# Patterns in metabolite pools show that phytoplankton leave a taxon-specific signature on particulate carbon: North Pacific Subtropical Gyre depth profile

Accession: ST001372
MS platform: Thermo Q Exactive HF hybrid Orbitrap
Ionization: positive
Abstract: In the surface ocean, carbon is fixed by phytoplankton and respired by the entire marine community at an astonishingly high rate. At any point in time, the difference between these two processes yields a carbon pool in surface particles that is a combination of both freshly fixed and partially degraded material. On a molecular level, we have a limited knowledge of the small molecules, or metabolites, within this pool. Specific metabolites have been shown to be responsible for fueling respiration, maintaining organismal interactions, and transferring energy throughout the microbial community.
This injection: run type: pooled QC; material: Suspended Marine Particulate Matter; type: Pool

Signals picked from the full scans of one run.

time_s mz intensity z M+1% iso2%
180 171.101 2.2e4 - - -
180 215.114 2.0e4 - - -
180 325.176 1.7e4 - - -
180 207.125 1.8e4 - - -
180 136.062 1.1e5 - - -
180 373.098 2.7e4 - - -
180 237.222 1.9e4 - - -
181 185.115 2.7e5 1 9 -
181 208.191 3.5e4 - - -
181 445.121 2.6e4 - - -
181 186.124 3.4e4 - - -
181 105.066 1.9e4 - - -
182 145.097 1.2e5 - - -
182 179.129 2.0e4 - - -
182 136.062 1.1e5 - - -
182 289.128 3.6e4 - - -
182 183.989 2.3e4 - - -
182 99.014 2.0e4 - - -
182 243.183 1.8e4 - - -
182 123.075 1.8e4 - - -
183 151.071 2.2e4 - - -
183 352.197 2.3e4 - - -
184 151.092 2.4e4 - - -
184 150.085 9.2e4 - - -
185 196.091 6.2e4 - - -
185 218.073 1.8e4 - - -
185 179.066 1.7e4 - - -
185 355.070 1.7e4 - - -
187 177.087 4.0e4 - - -
187 222.099 3.3e4 - - -
187 457.112 2.8e4 - - -
188 98.048 2.3e4 - - -
188 136.062 1.1e5 - - -
188 91.051 6.1e4 - - -
188 96.056 3.7e4 - - -
188 100.064 1.7e4 - - -
188 134.045 1.1e5 - - -
188 255.011 7.0e4 - - -
188 184.540 5.6e4 - - -
188 228.105 4.3e4 - - -
